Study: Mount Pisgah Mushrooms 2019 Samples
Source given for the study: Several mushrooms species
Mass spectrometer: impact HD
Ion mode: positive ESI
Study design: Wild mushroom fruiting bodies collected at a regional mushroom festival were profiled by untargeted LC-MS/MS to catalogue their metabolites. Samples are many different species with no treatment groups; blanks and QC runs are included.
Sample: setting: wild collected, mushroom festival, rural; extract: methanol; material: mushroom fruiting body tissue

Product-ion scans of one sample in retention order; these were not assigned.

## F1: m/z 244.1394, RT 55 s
84.9994 100
185.0611 12
144.0789 10
244.1403 9
84.0511 6
86.0038 3
129.0792 2
86.0684 2
134.0612 1
129.0541 1
130.0635 1
70.0333 1
103.0295 1
166.0656 1

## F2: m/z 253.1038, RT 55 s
120.0557 100
238.0012 27
166.0645 14
103.0275 7
210.0049 6
121.0600 6
166.0120 6
146.9306 6
165.0036 5
164.9417 5
137.0062 5
131.0255 4
110.0461 4
137.9796 3

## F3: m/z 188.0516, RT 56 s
118.0400 100
143.0500 64
115.0285 33
146.0371 32
144.0574 25
142.0423 22
91.0259 20
117.0329 17
170.0390 11
116.0341 6
119.0425 6
155.0389 5
147.0408 3
127.0294 2

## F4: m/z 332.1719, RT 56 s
86.0675 100
159.0702 76
201.1051 57
72.0500 52
215.0857 48
102.0281 44
187.0894 38
144.0437 37
104.0436 34
155.0594 31
185.1452 30
217.1005 30
84.0153 28
116.0453 26

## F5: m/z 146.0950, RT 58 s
91.0262 100
117.0320 71
118.0400 59
143.0495 33
144.0573 32
128.0272 22
115.0287 21
90.0195 12
86.0681 12
129.0291 8
92.0286 8
142.0455 8
119.0457 7
116.0304 6

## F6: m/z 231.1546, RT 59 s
86.0675 100
116.0453 63
72.0500 31
70.0340 21
87.0713 4
117.0480 3
69.0391 3
132.0785 3
84.0140 2
118.0600 2
84.9994 1
73.0525 1

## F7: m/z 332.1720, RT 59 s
187.0887 100
159.0701 79
86.0675 72
217.1014 51
72.0501 35
142.0638 34
102.0282 32
144.0446 30
132.0571 27
201.1050 27
185.1458 24
170.0393 23
215.0858 23
116.0455 21

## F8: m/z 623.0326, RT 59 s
623.0314 100
540.0030 87
477.9856 33
558.0150 30
475.9911 18
455.9817 16
393.9638 14
413.9720 13
415.9656 12
331.9449 9
541.0059 7
351.9526 7
289.9325 5
353.9485 4

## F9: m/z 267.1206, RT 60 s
120.0556 100
166.0658 22
74.0297 13
136.0382 9
103.0279 6
121.0586 6
91.0271 3
176.0862 3
158.0749 2
149.0391 2
221.1115 2
146.0379 2
131.0268 2
84.0144 2

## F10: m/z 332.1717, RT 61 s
187.0885 100
86.0671 47
142.0637 46
217.1007 39
116.0452 32
127.0621 26
159.0705 22
72.0498 19
144.0436 18
70.0347 15
84.0158 14
130.0613 13
187.1242 12
102.0278 11

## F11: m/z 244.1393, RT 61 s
84.9996 100
185.0615 14
144.0780 13
244.1408 12
83.0194 11
86.0669 7
144.0594 5
170.0399 5
117.0443 5
100.9768 4
115.0282 4
84.0511 4
99.0171 3
103.0269 3

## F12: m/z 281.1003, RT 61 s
120.0558 100
175.0673 19
166.0645 18
200.0523 15
130.0414 12
103.0274 12
182.0403 8
172.0547 8
91.0260 8
88.0107 6
121.0593 5
235.0920 4
131.0247 4
144.0590 3

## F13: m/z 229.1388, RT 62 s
116.0453 100
86.0674 50
70.0342 35
117.0487 5
69.0387 3
87.0711 2
72.0502 2

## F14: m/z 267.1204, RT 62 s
120.0556 100
74.0293 25
136.0383 25
166.0650 24
103.0269 8
121.0582 7
158.0741 5
107.0241 5
110.0450 5
149.0369 4
91.0263 4
221.1124 3
131.0247 3
84.0143 3

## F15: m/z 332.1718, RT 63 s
187.0885 100
86.0676 43
142.0628 40
217.1019 27
116.0447 26
127.0624 21
130.0627 16
144.0428 15
187.1245 14
142.0991 14
72.0504 12
173.0720 12
102.0275 10
199.1630 9

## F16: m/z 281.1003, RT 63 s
120.0558 100
175.0664 20
200.0528 16
130.0418 10
166.0655 9
103.0261 9
91.0255 9
182.0415 8
172.0563 8
88.0113 8
144.0574 7
131.0248 7
121.0585 5
149.0012 5

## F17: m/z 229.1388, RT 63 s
116.0452 100
86.0676 46
70.0339 33
117.0484 5
71.0385 1
69.0378 1
87.0702 1
72.0497 1
84.9999 1
229.1381 1

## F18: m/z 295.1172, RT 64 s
136.0383 100
120.0558 87
166.0651 23
84.0151 16
86.0672 7
231.0957 6
121.0581 6
102.0289 5
137.0404 4
186.0734 4
119.0098 2
149.0362 2
164.0725 2
103.0275 2

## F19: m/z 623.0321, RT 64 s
623.0316 100
540.0031 88
477.9851 32
558.0146 27
475.9896 19
393.9643 18
455.9824 18
415.9669 11
413.9717 10
331.9421 9
541.0080 8
351.9511 7
457.9772 4
289.9315 4

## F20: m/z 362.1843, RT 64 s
86.0679 100
140.0464 62
148.0387 40
263.0352 40
102.0276 36
197.1101 35
231.0823 33
158.0614 32
249.0956 32
144.0428 30
203.0848 29
215.1215 29
185.0719 28
187.1254 25

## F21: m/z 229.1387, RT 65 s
116.0449 100
86.0674 51
70.0339 32
72.0509 9
117.0485 3
87.0709 3
98.0326 1
69.0364 1
71.0375 1

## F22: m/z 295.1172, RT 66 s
120.0557 100
136.0384 49
166.0654 27
84.0151 19
231.0966 9
121.0590 8
86.0675 7
102.0286 5
103.0274 5
186.0719 4
149.0379 3
137.0388 3
165.0342 2
167.0692 2

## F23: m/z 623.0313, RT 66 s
623.0322 100
540.0035 88
477.9846 32
558.0148 23
455.9839 18
475.9908 15
393.9634 15
415.9639 11
413.9697 9
331.9428 8
541.0045 7
289.9302 6
457.9797 6
351.9511 5

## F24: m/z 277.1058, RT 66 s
159.0704 100
132.0570 60
120.0563 41
144.0576 38
130.0410 22
170.0961 18
142.0417 16
160.0726 14
170.0396 14
216.1044 10
115.0293 9
259.0896 8
114.0284 8
133.0610 7

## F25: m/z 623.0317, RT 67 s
623.0312 100
540.0034 86
477.9841 30
558.0127 27
393.9631 18
455.9825 18
475.9894 18
413.9702 13
541.0059 11
415.9657 10
351.9532 9
331.9431 9
289.9325 6
457.9797 5

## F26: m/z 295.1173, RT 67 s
120.0556 100
136.0386 25
166.0653 24
84.0155 17
121.0598 8
231.0964 7
86.0683 7
186.0723 6
103.0270 5
102.0286 5
131.0249 3
165.0343 2
149.0388 2
182.0611 1

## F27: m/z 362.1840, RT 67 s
86.0677 100
263.0352 68
203.0837 50
162.0547 43
140.0478 42
215.1211 41
231.0819 36
185.0719 32
144.0447 31
249.0925 30
199.1614 28
84.9984 26
197.1097 26
84.0147 23

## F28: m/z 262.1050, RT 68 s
159.0703 100
144.0577 68
132.0562 55
170.0396 26
142.0423 23
130.0407 21
84.0143 13
115.0287 12
203.0645 10
160.0732 10
117.0330 8
157.0528 8
133.0621 8
86.0679 7

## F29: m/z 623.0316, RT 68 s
623.0317 100
540.0044 97
477.9858 40
558.0146 30
393.9641 21
475.9894 20
455.9841 18
415.9657 17
413.9685 13
541.0074 12
331.9435 10
351.9528 8
289.9321 8
457.9779 7

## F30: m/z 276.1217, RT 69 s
159.0706 100
132.0563 50
144.0584 49
170.0392 27
130.0406 21
216.1049 15
142.0417 14
170.0963 13
145.0603 8
160.0722 8
86.0681 6
120.0545 6
143.0483 5
259.0934 4

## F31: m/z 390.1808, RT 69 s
230.1230 100
86.0673 51
309.1697 30
102.0276 29
289.0161 27
213.0702 27
355.1780 24
231.0804 22
307.1521 21
259.0779 19
243.1179 19
84.0158 18
164.0866 16
167.0593 16

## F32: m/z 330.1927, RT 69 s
86.0675 100
217.1007 74
116.0449 54
173.0716 32
142.1006 31
187.1243 20
102.0277 20
70.0348 19
155.0581 17
132.0789 17
199.1609 15
169.0773 11
84.0161 11
74.0305 10

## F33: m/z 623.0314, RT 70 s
623.0317 100
540.0046 87
477.9849 33
558.0140 29
475.9893 20
393.9652 17
455.9839 15
415.9665 12
413.9700 11
331.9450 10
541.0074 9
289.9299 7
351.9506 7
478.9837 5

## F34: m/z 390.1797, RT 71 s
230.1244 100
86.0676 68
102.0282 51
148.0380 44
289.0175 42
215.1210 39
212.1123 32
307.1529 30
167.0628 26
259.0764 26
231.1520 25
309.1684 22
132.0773 22
243.1187 22

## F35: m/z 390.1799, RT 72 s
230.1232 100
86.0674 47
289.0160 38
307.1548 32
259.0774 28
215.1225 26
148.0391 23
355.1774 21
309.1710 20
102.0269 19
212.1102 19
213.0695 18
195.0587 16
132.0790 15

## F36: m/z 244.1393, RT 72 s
84.9995 100
83.0201 23
185.0631 15
86.0678 6
186.0679 6
101.0309 6
184.0768 5
244.1378 5
70.0336 5
105.0446 5
144.0782 5
112.0223 4
189.0036 4
228.0656 4

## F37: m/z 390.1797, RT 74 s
230.1231 100
86.0675 43
102.0283 35
289.0167 31
216.1051 24
132.0785 24
148.0382 24
150.0694 24
164.0880 23
309.1697 23
212.1100 21
197.1091 21
355.1773 21
215.1243 21

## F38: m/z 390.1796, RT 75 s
230.1229 100
84.0159 59
86.0669 57
307.1541 48
216.1060 44
289.0157 43
102.0288 39
150.0694 37
309.1661 34
355.1766 32
144.0437 31
231.0806 29
212.1108 28
259.0798 23

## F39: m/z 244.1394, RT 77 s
84.9992 100
83.0209 13
185.0614 10
144.0783 8
101.0332 5
244.1377 4
86.0002 3
105.0437 3
84.0520 2
70.0342 2
129.0554 2
82.0348 2
128.9986 2
113.9399 2

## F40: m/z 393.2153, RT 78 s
230.1237 100
309.1685 96
216.1060 75
150.0682 72
307.1541 51
289.0170 40
357.1924 39
212.1111 37
164.0861 33
355.1756 30
210.0945 29
339.1808 28
86.0686 25
198.0939 25

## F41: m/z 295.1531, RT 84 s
136.0522 100
119.0235 29
120.0567 22
91.0255 14
86.0672 8
137.0562 6
147.0064 5
132.0805 4
186.0704 4
103.0272 4
132.0571 4
118.0407 3
107.0221 3
189.0555 3

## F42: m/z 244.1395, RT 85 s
84.9994 100
83.0203 17
185.0613 15
144.0792 7
101.0326 7
86.0031 5
244.1385 5
84.0523 2
186.0650 1

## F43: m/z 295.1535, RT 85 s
136.0518 100
119.0235 22
120.0557 13
91.0264 12
137.0557 9
86.0687 7
166.0662 5
120.0264 3
107.0209 3
189.0536 2
121.0397 2
105.0429 2
118.0408 2
136.0033 2

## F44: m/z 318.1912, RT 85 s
173.1081 100
86.0680 70
116.0451 51
128.0821 29
134.0573 25
219.1158 19
201.1047 16
144.0453 14
143.0966 13
170.0966 13
187.0882 11
72.0492 8
70.0342 8
157.1114 8

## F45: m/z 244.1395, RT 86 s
84.9993 100
83.0199 19
185.0614 11
101.0322 7
244.1376 5
144.0790 4
86.0031 4
84.0522 1
129.0541 1

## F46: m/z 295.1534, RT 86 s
136.0521 100
119.0239 19
91.0258 14
120.0549 11
137.0541 8
166.0654 4
86.0684 4
131.0264 2
118.0385 2
135.0001 2
105.0420 2
84.0158 2
121.0415 2
232.0780 2

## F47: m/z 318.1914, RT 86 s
173.1081 100
116.0447 79
86.0682 75
128.0837 28
143.0945 27
219.1177 25
174.1115 17
201.1075 16
70.0349 15
170.1004 14
134.0611 12
109.0760 11
118.0599 11
187.0878 11

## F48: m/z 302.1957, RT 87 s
86.0676 100
70.0341 18
229.1388 17
189.1067 14
203.9964 9
141.0776 8
116.0453 7
130.0622 7
136.0393 6
199.1617 6
229.0373 6
151.0160 5
157.0426 5
209.0284 5

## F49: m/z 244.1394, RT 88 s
84.9993 100
83.0197 19
185.0615 10
101.0321 7
144.0791 6
244.1389 3
86.0032 2
129.0539 2
162.0909 1

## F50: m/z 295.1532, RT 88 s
136.0521 100
119.0241 20
91.0261 17
120.0555 13
137.0557 6
86.0678 3
166.0651 3
118.0406 2
189.0562 2
135.0027 2
105.0440 2
115.0271 2
121.0390 2
107.0224 2

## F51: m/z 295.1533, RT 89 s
136.0520 100
119.0239 22
91.0259 19
120.0560 11
137.0554 8
121.0400 3
189.0545 2
84.0146 2
118.0395 2
103.0288 2
92.0300 2
86.0672 2
186.0712 2
107.0230 1

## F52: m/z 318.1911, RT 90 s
173.1084 100
86.0671 56
116.0446 34
128.0831 23
219.1173 23
72.0500 19
74.0294 13
201.1030 12
170.0979 11
134.0576 11
144.0430 11
109.0760 8
188.1107 8
187.0854 7

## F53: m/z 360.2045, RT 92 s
86.0676 100
187.1253 50
162.0549 30
144.0412 23
247.1147 21
171.1261 19
147.0530 17
259.1137 16
72.0492 13
229.1382 11
84.0152 11
142.0998 11
199.1639 10
261.1306 10

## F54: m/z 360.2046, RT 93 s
86.0670 100
171.1293 54
187.1264 53
162.0550 51
144.0418 33
199.1607 32
72.0499 26
200.1157 22
197.1108 18
247.1154 18
259.1126 18
186.0923 16
87.0698 16
181.0791 16

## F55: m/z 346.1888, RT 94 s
86.0678 100
229.1027 76
183.0943 66
134.0581 61
72.0501 52
199.0897 43
201.1064 40
199.1617 38
102.0276 35
217.1001 25
187.1251 24
116.0449 24
142.1004 21
155.0964 19

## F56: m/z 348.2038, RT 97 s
86.0675 100
134.0572 78
199.0887 40
183.0938 37
187.1253 34
116.0450 27
217.1010 23
188.0529 23
72.0497 22
235.1139 19
142.0991 17
229.1030 17
201.1059 16
144.0410 16

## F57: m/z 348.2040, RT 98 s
86.0670 100
134.0582 58
199.0890 46
142.1000 32
235.1123 32
116.0445 31
144.0428 24
217.1029 20
187.1267 20
84.0162 19
188.0534 17
120.0574 16
162.0559 13
215.1217 13

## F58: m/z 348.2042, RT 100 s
86.0668 100
134.0579 85
199.0928 52
142.0981 39
116.0446 38
217.0996 32
187.1260 26
188.0515 25
144.0426 21
146.0392 18
235.1125 17
245.0219 16
74.0293 16
102.0285 14

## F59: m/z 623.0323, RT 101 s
623.0317 100
540.0037 94
477.9851 33
558.0160 29
455.9821 18
475.9884 18
393.9639 17
415.9651 12
413.9717 10
541.0066 9
331.9421 8
324.1787 7
351.9532 7
457.9768 6

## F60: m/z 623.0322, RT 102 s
623.0322 100
540.0038 91
477.9858 30
558.0142 29
393.9639 17
455.9841 16
475.9896 16
415.9665 13
413.9705 11
324.1790 10
541.0073 10
331.9456 10
351.9518 8
289.9320 7

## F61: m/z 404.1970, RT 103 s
144.0429 100
86.0674 62
255.0836 61
162.0552 56
215.1215 48
273.0936 43
102.0280 32
84.0161 19
241.0651 17
256.0861 16
159.0694 12
230.0862 10
248.0989 10
201.1018 10

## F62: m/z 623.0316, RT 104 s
623.0319 100
540.0035 88
477.9843 32
558.0145 25
393.9640 20
455.9825 17
475.9880 16
415.9655 12
413.9688 11
324.1802 10
541.0085 9
331.9443 8
351.9494 7
289.9299 6

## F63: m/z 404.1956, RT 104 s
144.0421 100
86.0680 74
255.0823 67
162.0552 51
273.0927 41
215.1223 39
84.0152 22
145.0468 17
102.0274 15
230.0878 14
243.1186 12
167.0608 12
72.0499 11
256.0885 10

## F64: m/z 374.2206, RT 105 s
86.0675 100
215.1224 39
261.1315 37
148.0380 35
199.1614 35
162.0553 27
144.0429 23
116.0463 18
102.0287 14
87.0727 13
197.1095 12
70.0343 12
134.0564 11
136.0521 10

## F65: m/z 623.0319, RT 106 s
623.0310 100
540.0037 93
477.9854 36
558.0150 30
393.9631 21
475.9897 19
455.9817 18
415.9663 13
413.9725 12
541.0045 10
331.9434 10
351.9521 9
289.9315 6
457.9799 6

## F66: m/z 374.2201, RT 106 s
86.0675 100
144.0434 31
199.1614 30
148.0387 29
261.1298 25
215.1221 22
162.0554 18
197.1120 16
136.0540 16
130.0262 15
116.0466 13
134.0578 12
263.1089 12
102.0300 12

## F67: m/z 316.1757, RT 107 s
173.1081 100
116.0455 43
86.0681 29
128.0844 17
70.0343 13
188.0507 10
146.0359 9
157.0741 9
174.1108 8
201.1065 6
229.1412 4
179.0498 4
84.0537 4
208.9946 4

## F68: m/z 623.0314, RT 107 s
623.0319 100
540.0037 95
477.9844 35
558.0147 32
475.9917 19
455.9828 18
393.9630 18
413.9713 12
415.9664 12
331.9438 10
541.0076 10
351.9500 7
289.9307 6
457.9792 6

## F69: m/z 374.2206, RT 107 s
86.0676 100
215.1229 34
199.1615 29
116.0457 22
134.0569 22
144.0437 22
162.0566 18
148.0374 16
227.0871 13
84.0149 12
261.1296 12
142.1029 12
200.1089 10
196.0399 10

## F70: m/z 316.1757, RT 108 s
173.1082 100
86.0674 50
116.0455 46
128.0827 16
70.0347 10
130.0600 8
84.0132 7
188.0511 7
146.0374 6
159.0699 5
156.0616 5
110.0441 4
105.0397 4
154.0343 4

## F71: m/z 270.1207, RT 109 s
84.9997 100
109.0022 38
211.0411 12
127.0151 11
176.9986 10
195.0119 9
83.0182 8
144.0792 6
134.9830 6
136.0400 6
129.0547 5
179.0147 4
130.9809 4
196.0150 4

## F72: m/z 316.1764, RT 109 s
173.1082 100
116.0441 47
86.0680 40
128.0840 17
70.0352 16
146.0377 7
188.0544 7
229.1352 6
130.0656 5
85.0059 4
179.0116 4
174.1101 4
157.0761 4
176.0221 4

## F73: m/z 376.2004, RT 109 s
86.0678 100
136.0531 49
215.1226 40
134.0578 39
162.0543 37
199.1631 28
197.1118 23
144.0431 23
116.0446 19
120.0560 18
84.0167 18
148.0393 17
217.0779 16
245.0976 14

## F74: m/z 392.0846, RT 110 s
289.0161 100
348.0918 36
245.0228 24
243.0092 21
120.0573 13
290.0179 13
271.0032 13
86.0686 11
159.0689 11
196.9984 10
291.0121 9
199.0137 7
286.9989 7
102.0269 6

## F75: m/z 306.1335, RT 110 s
188.0513 100
146.0389 33
205.0790 17
189.0534 15
144.0577 14
159.0705 14
130.0417 13
86.0698 10
104.0425 9
170.0370 9
132.0558 6
118.0420 6
179.0174 6
74.0298 6

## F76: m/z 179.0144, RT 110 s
118.9874 100
135.9922 53
179.0132 45
121.0025 13
65.0058 9
91.0268 7
74.9926 6
105.0088 6
84.9324 6
120.0561 5
163.9892 5
119.9912 5
123.0196 4
79.0238 3

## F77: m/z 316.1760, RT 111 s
173.1087 100
116.0450 45
86.0674 42
128.0823 16
174.1134 11
70.0349 10
146.0368 7
129.0773 6
186.0935 6
130.0601 5
84.0507 5
147.0923 5
144.0578 5
316.1751 4

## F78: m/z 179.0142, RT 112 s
118.9875 100
135.9917 71
179.0139 67
121.0035 13
65.0055 7
151.0182 5
163.9884 5
119.9907 5
105.0100 5
93.0047 4
107.9922 4
74.9932 3
102.9911 3
84.9314 3

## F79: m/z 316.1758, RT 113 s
173.1085 100
116.0446 49
86.0673 38
179.0138 25
84.0534 14
128.0844 12
188.0532 10
70.0343 8
130.0620 8
129.0762 7
159.0693 7
316.1717 6
174.1108 6
194.9784 6

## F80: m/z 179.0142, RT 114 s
118.9878 100
135.9917 68
179.0138 62
121.0033 16
65.0067 10
151.0158 4
105.0077 4
163.9880 4
102.9924 4
119.9927 4
149.0094 4
107.9947 3
136.9963 3
95.0214 3

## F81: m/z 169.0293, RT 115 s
169.0287 100
141.0313 40
68.9668 13
84.9315 12
109.0015 9
111.0189 7
121.0036 7
135.9922 6
137.0002 4
98.0096 4
124.0253 3
138.9813 3
103.0259 3
84.9977 3

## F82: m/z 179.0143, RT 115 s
118.9880 100
135.9918 58
179.0140 45
121.0031 16
65.0066 7
149.0076 4
151.0176 4
119.9922 3
105.0078 3
136.9941 3
163.9894 3
95.0220 3
102.9895 2
107.9933 2

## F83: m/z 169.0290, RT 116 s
169.0289 100
141.0319 26
84.9302 12
68.9656 10
109.0037 9
111.0182 7
118.9878 4
110.0120 4
91.0260 4
135.9921 3
98.0080 3
99.0178 3
142.0389 3
138.9822 2

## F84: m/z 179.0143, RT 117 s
118.9874 100
135.9923 58
179.0134 51
121.0039 15
65.0074 13
105.0063 4
149.0060 4
102.9897 4
151.0164 4
119.9923 3
107.9943 3
74.9945 3
163.9897 3
136.9985 2

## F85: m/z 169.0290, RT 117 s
169.0286 100
141.0326 28
84.9305 13
111.0178 10
98.0086 8
68.9662 7
99.0168 5
100.9982 4
109.0005 4
126.0063 3
137.0007 3
110.0108 3
138.9829 3
142.0362 2

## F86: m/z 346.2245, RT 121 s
245.0232 100
86.0674 63
199.1611 38
201.1065 25
179.0133 17
116.0457 12
304.1017 11
199.0132 11
130.0256 10
120.0539 8
201.0301 8
156.0797 7
233.1332 6
246.0273 6

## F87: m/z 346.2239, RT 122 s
245.0228 100
86.0678 69
201.1060 20
179.0124 20
199.1624 17
116.0444 16
215.1183 10
157.1109 10
144.0416 9
141.0774 9
156.0790 8
304.1012 8
168.0544 7
284.9837 7

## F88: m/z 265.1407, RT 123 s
120.0554 100
72.0497 35
179.0136 22
104.0264 16
103.0270 13
121.0577 13
166.0636 10
158.9521 7
116.0472 7
176.9650 5
136.0378 5
152.0850 5
169.1108 4
194.9745 4

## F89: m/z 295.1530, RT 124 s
136.0522 100
119.0244 19
91.0261 19
120.0557 14
179.0134 10
137.0563 7
161.0850 5
170.9908 5
162.9853 4
295.1526 3
180.9987 3
86.0663 2
158.9543 2
189.0075 2

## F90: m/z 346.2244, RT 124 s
245.0234 100
86.0676 85
179.0148 46
199.1626 27
201.1061 23
116.0465 20
157.1111 17
141.0789 13
199.0141 13
156.0829 12
304.0963 10
130.9769 10
162.0570 8
144.0440 8

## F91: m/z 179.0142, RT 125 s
118.9876 100
135.9921 64
179.0136 44
121.0039 14
65.0071 9
119.9905 5
163.9895 4
151.0170 3
149.0094 3
77.0082 3
136.9950 3
105.0093 2
102.9911 2
95.0214 2
